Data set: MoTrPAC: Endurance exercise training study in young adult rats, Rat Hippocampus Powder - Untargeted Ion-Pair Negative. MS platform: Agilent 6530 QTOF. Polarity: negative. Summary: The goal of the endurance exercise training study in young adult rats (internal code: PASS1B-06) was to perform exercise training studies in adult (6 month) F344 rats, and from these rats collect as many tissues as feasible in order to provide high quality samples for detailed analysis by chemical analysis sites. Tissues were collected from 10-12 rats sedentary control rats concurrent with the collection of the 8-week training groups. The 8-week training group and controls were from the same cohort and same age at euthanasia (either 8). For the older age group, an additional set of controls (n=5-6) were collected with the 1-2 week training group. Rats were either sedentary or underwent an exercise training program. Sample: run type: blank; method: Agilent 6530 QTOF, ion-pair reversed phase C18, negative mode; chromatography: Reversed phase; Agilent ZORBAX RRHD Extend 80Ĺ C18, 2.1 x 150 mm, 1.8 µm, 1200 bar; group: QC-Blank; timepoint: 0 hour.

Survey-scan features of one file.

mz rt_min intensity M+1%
876.884 2.55 1.0e3 -
657.950 2.55 9.6e2 -
812.931 2.55 9.2e2 -
531.918 2.55 7.8e2 -
159.940 2.57 1.6e3 -
740.944 2.57 1.4e3 -
696.914 2.57 1.1e3 -
794.878 2.57 1.0e3 -
682.960 2.57 1.0e3 -
1018.907 2.57 6.9e2 -
552.882 2.58 1.4e3 -
613.916 2.58 1.1e3 -
854.912 2.58 1.1e3 -
820.960 2.58 1.1e3 -
834.899 2.58 9.8e2 -
735.925 2.58 9.0e2 -
689.908 2.58 7.6e2 -
773.920 2.58 7.3e2 -
1034.880 2.58 6.6e2 -
962.957 2.58 5.5e2 -
634.885 2.60 1.7e3 -
758.942 2.60 1.1e3 -
818.924 2.60 1.1e3 -
769.912 2.60 1.1e3 -
550.952 2.60 1.0e3 -
712.958 2.60 9.9e2 -
688.913 2.60 9.1e2 -
669.938 2.60 9.1e2 -
522.973 2.60 8.8e2 -
201.957 2.60 8.7e2 -
648.822 2.60 8.7e2 -
622.003 2.60 8.6e2 -
1080.937 2.60 7.6e2 -
940.921 2.60 7.4e2 -
232.975 2.60 5.5e2 -
654.940 2.62 1.3e3 -
838.944 2.62 1.2e3 -
718.957 2.62 1.1e3 -
860.921 2.62 8.3e2 -
832.909 2.62 8.2e2 -
717.948 2.62 7.8e2 -
660.932 2.62 7.7e2 -
536.927 2.62 6.7e2 -
714.883 2.63 1.1e3 -
874.944 2.63 8.9e2 -
878.887 2.63 8.2e2 -
394.961 2.63 8.0e2 -
870.861 2.63 7.4e2 -
771.910 2.63 7.0e2 -
454.889 2.65 1.0e3 -
782.930 2.65 9.1e2 -
858.916 2.65 8.3e2 -
794.953 2.65 7.3e2 -
884.974 2.65 6.3e2 -
911.828 2.65 6.0e2 -
534.923 2.67 1.5e3 -
696.921 2.67 1.5e3 -
675.952 2.67 1.3e3 -
612.913 2.67 1.2e3 -
536.907 2.67 1.0e3 -
478.983 2.67 9.0e2 -
656.835 2.67 7.8e2 -
709.016 2.67 7.3e2 -
629.877 2.67 5.9e2 -
738.946 2.68 1.4e3 -
634.950 2.68 1.4e3 -
840.946 2.68 1.1e3 -
896.939 2.68 9.1e2 -
832.927 2.68 7.9e2 -
797.883 2.68 6.9e2 -
808.845 2.70 1.1e3 -
572.835 2.70 9.9e2 -
669.008 2.70 8.2e2 -
387.026 2.70 8.0e2 -
559.967 2.70 7.4e2 -
721.972 2.72 8.3e2 -
936.919 2.72 7.3e2 -
810.830 2.72 6.6e2 -
564.980 2.73 1.2e3 -
650.837 2.73 8.0e2 -
836.943 2.73 7.8e2 -
784.932 2.73 5.4e2 -
702.867 2.75 8.8e2 -
217.854 2.75 8.3e2 -
627.864 2.75 6.3e2 -
492.953 2.76 1.0e3 -
564.988 2.76 9.0e2 -
654.844 2.76 6.7e2 -
734.837 2.78 9.4e2 -
648.822 2.78 8.0e2 -
826.992 2.78 5.4e2 -
611.926 2.80 1.1e3 -
578.932 2.80 9.4e2 -
778.907 2.80 8.8e2 -
852.910 2.80 8.4e2 -
580.933 2.80 7.9e2 -
870.869 2.80 7.7e2 -
532.977 2.80 7.5e2 -
892.918 2.81 1.0e3 -
818.910 2.81 9.7e2 -
554.964 2.81 9.3e2 -
730.930 2.81 7.4e2 -
476.966 2.83 1.4e3 -
690.908 2.83 9.4e2 -
750.908 2.83 8.3e2 -
760.952 2.83 7.6e2 -
132.924 2.83 6.8e2 -
747.857 2.83 6.5e2 -
534.917 2.85 1.2e3 -
704.978 2.85 1.1e3 -
798.946 2.85 1.1e3 -
634.941 2.85 9.9e2 -
700.927 2.85 9.7e2 -
792.892 2.85 8.7e2 -
896.920 2.85 7.3e2 -
117.929 2.86 1.1e3 -
728.859 2.86 7.9e2 -
830.822 2.86 6.3e2 -
636.869 2.88 1.0e3 -
874.884 2.88 9.5e2 -
605.908 2.88 7.4e2 -
738.948 2.90 1.0e3 -
778.920 2.90 6.8e2 -
394.962 2.90 5.9e2 -
576.939 2.91 1.3e3 -
618.920 2.93 1.1e3 -
730.827 2.93 9.5e2 -
876.893 2.93 6.8e2 -
615.919 2.93 5.5e2 -
832.916 2.95 9.0e2 -
676.940 2.95 9.0e2 -
860.918 2.95 6.3e2 -
957.959 2.95 5.6e2 -
560.964 2.98 6.7e2 -
794.866 3.00 8.5e2 -
752.897 3.00 7.9e2 -
838.947 3.01 1.0e3 -
1040.039 3.01 9.5e2 -
796.891 3.01 7.7e2 -
822.948 3.01 7.4e2 -
669.001 3.01 6.1e2 -
722.966 3.03 1.3e3 -
572.843 3.03 7.6e2 -
693.923 3.05 1.2e3 -
608.909 3.05 1.0e3 -
652.844 3.05 1.0e3 -
916.904 3.05 5.6e2 -
940.918 3.05 5.5e2 -
780.937 3.06 1.1e3 -
772.922 3.06 9.9e2 -
476.963 3.06 9.4e2 -
776.904 3.06 7.4e2 -
735.923 3.06 7.0e2 -
715.868 3.06 6.8e2 -
650.929 3.08 1.1e3 -
59.015 3.08 9.3e2 -
653.927 3.08 7.9e2 -
792.901 3.08 6.8e2 -
775.925 3.08 6.3e2 -
690.911 3.10 1.2e3 60
769.911 3.10 1.1e3 54
708.884 3.10 1.0e3 -
729.906 3.10 1.0e3 -
712.869 3.10 8.9e2 -
695.913 3.10 7.9e2 -
538.926 3.10 7.1e2 -
667.850 3.10 6.7e2 -
800.904 3.10 6.3e2 -
669.937 3.10 5.7e2 -
532.916 3.11 1.6e3 -
616.917 3.11 1.5e3 -
564.983 3.11 1.0e3 -
630.881 3.11 9.4e2 -
625.873 3.11 6.9e2 -
700.925 3.11 6.6e2 -
511.951 3.13 1.7e3 -
632.954 3.13 1.5e3 -
738.964 3.13 1.2e3 -
554.969 3.13 1.1e3 -
756.946 3.15 1.1e3 -
614.983 3.15 1.1e3 -
890.912 3.15 9.7e2 -
702.925 3.15 9.0e2 -
1122.956 3.15 5.8e2 -
634.943 3.16 1.0e3 -
628.873 3.16 1.0e3 -
714.877 3.16 1.0e3 -
578.930 3.16 8.4e2 -
636.878 3.16 8.0e2 -
747.864 3.16 7.0e2 -
782.923 3.16 6.5e2 -
694.904 3.18 1.0e3 -
704.904 3.18 8.8e2 -
744.924 3.18 8.5e2 -
851.911 3.18 7.5e2 -
688.911 3.18 7.4e2 -
472.963 3.18 6.6e2 -
836.888 3.20 9.0e2 -
652.911 3.20 9.0e2 -
440.969 3.20 8.6e2 -
